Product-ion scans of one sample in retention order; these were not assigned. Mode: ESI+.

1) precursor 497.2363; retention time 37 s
-----
497.237 = 100
495.237 = 14
437.240 = 2
495.149 = 2
438.245 = 2
243.971 = 1
437.207 = 1
337.116 = 1
452.979 = 1
295.006 = 1
-----

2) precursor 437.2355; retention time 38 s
-----
437.236 = 100
89.061 = 2
435.176 = 2
207.027 = 1
232.981 = 1
207.069 = 1
81.033 = 1
208.062 = 1
279.220 = 1
425.137 = 1
-----

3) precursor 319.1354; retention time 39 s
-----
319.137 = 100
261.129 = 5
102.089 = 3
205.954 = 3
208.024 = 3
246.012 = 3
184.115 = 3
158.087 = 3
266.262 = 3
274.020 = 3
-----

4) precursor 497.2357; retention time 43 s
-----
497.236 = 100
495.239 = 22
495.154 = 4
437.236 = 4
495.077 = 2
435.276 = 2
131.061 = 2
189.046 = 2
310.004 = 2
444.049 = 2
-----

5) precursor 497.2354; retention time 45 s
-----
497.233 = 100
495.240 = 43
437.233 = 6
341.230 = 3
161.131 = 2
193.172 = 2
278.955 = 2
465.053 = 2
205.011 = 2
438.240 = 2
-----

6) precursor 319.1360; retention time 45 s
-----
319.137 = 100
261.133 = 4
158.095 = 4
85.034 = 3
89.032 = 3
145.049 = 3
184.101 = 3
180.100 = 3
221.052 = 3
85.014 = 3
-----

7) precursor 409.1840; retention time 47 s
-----
409.184 = 100
407.188 = 82
349.186 = 7
350.186 = 4
189.043 = 4
339.220 = 4
407.099 = 3
226.078 = 3
357.221 = 2
305.161 = 2
-----

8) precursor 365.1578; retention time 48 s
-----
365.158 = 100
363.162 = 98
305.156 = 12
321.122 = 10
289.065 = 5
348.167 = 5
339.221 = 4
346.083 = 4
266.907 = 4
325.130 = 4
-----

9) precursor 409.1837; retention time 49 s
-----
407.188 = 100
409.184 = 80
339.245 = 9
186.101 = 6
152.073 = 5
357.231 = 5
172.021 = 5
181.098 = 5
214.153 = 4
244.030 = 4
-----

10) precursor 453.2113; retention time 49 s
-----
453.211 = 100
451.215 = 43
255.236 = 7
393.222 = 6
148.080 = 5
325.211 = 5
375.214 = 5
341.005 = 4
394.203 = 4
359.250 = 4
-----

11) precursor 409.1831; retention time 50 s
-----
407.189 = 100
409.181 = 60
357.224 = 8
349.189 = 7
149.126 = 6
339.216 = 6
275.080 = 5
407.142 = 5
172.135 = 5
201.084 = 5
-----

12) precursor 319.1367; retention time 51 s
-----
319.135 = 100
261.132 = 12
205.051 = 8
191.079 = 7
201.043 = 7
95.082 = 7
272.095 = 7
162.004 = 7
201.125 = 6
246.975 = 6
-----

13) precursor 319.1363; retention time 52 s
-----
319.138 = 100
275.084 = 9
183.922 = 7
244.186 = 7
125.131 = 7
186.941 = 6
83.086 = 6
212.017 = 6
153.024 = 6
253.064 = 6
-----

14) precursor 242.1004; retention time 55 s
-----
242.100 = 100
98.095 = 19
148.993 = 11
110.095 = 10
125.105 = 10
227.020 = 10
215.140 = 9
83.050 = 8
109.063 = 8
185.036 = 8
-----

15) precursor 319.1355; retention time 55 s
-----
319.134 = 100
204.020 = 11
272.120 = 9
181.165 = 8
239.049 = 8
243.087 = 8
129.051 = 7
220.047 = 7
237.007 = 7
221.029 = 7
-----

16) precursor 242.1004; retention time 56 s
-----
242.102 = 100
207.036 = 13
120.063 = 12
223.092 = 11
229.058 = 11
167.142 = 9
193.025 = 8
141.101 = 8
129.067 = 7
171.072 = 7
-----

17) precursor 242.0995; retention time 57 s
-----
242.102 = 100
133.085 = 6
123.120 = 6
177.077 = 6
153.019 = 6
233.026 = 5
223.059 = 5
87.043 = 5
98.094 = 4
149.119 = 4
-----

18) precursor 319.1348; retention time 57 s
-----
319.135 = 100
292.048 = 15
273.060 = 11
141.970 = 10
228.207 = 10
317.181 = 9
192.007 = 8
309.151 = 8
154.085 = 8
194.100 = 7
-----

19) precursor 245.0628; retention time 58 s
-----
245.062 = 100
189.134 = 5
130.985 = 5
166.087 = 5
147.008 = 4
144.104 = 4
177.045 = 4
239.045 = 4
113.018 = 4
198.016 = 4
-----

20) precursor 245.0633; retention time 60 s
-----
245.064 = 100
146.075 = 12
105.043 = 11
183.117 = 11
191.905 = 11
227.108 = 10
166.100 = 10
209.081 = 9
209.965 = 9
173.096 = 9
-----

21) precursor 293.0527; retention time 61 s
-----
265.059 = 100
151.028 = 27
122.073 = 20
235.129 = 19
177.048 = 19
207.025 = 18
243.109 = 16
202.974 = 15
278.885 = 15
89.005 = 15
-----

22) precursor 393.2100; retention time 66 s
-----
393.210 = 100
149.023 = 13
329.174 = 7
347.193 = 7
227.200 = 7
167.046 = 4
204.941 = 4
167.034 = 4
219.006 = 4
192.032 = 3
-----

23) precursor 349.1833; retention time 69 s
-----
349.186 = 100
258.889 = 10
303.185 = 9
308.035 = 9
161.959 = 9
222.909 = 7
207.019 = 7
347.167 = 7
325.932 = 7
181.033 = 7
-----

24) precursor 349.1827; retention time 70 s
-----
349.187 = 100
202.970 = 17
327.064 = 12
245.158 = 11
195.950 = 11
111.117 = 10
243.048 = 10
347.181 = 10
131.086 = 10
142.980 = 10
-----

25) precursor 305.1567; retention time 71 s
-----
305.158 = 100
303.198 = 14
301.059 = 11
303.133 = 11
237.070 = 8
195.121 = 8
123.114 = 6
129.051 = 6
178.090 = 6
227.201 = 6
-----

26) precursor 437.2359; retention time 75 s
-----
437.238 = 100
235.999 = 5
227.199 = 5
323.162 = 5
328.177 = 5
323.255 = 4
400.977 = 4
151.976 = 4
217.019 = 4
218.987 = 4
-----

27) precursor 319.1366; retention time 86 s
-----
319.135 = 100
206.145 = 18
94.071 = 14
200.971 = 13
230.068 = 13
277.085 = 13
148.035 = 12
227.139 = 12
207.062 = 12
222.074 = 11
-----

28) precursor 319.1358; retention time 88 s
-----
319.140 = 100
185.116 = 14
165.050 = 10
157.088 = 10
248.902 = 9
194.974 = 9
217.018 = 9
254.145 = 8
184.988 = 7
192.087 = 7
-----

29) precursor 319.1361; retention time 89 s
-----
319.138 = 100
261.128 = 10
277.961 = 6
126.985 = 5
292.985 = 5
134.103 = 4
297.070 = 4
115.048 = 4
294.892 = 4
177.006 = 4
-----

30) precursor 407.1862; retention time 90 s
-----
407.190 = 100
349.185 = 32
339.220 = 21
405.217 = 17
388.220 = 13
189.084 = 12
178.980 = 11
357.199 = 9
197.996 = 9
345.175 = 9
-----

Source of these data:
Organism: Homo sapiens
Instrument: maXis
Material: feces (swab extract)
Extract: 90% ethanol
Dataset: AMG 500 09202016
Keywords: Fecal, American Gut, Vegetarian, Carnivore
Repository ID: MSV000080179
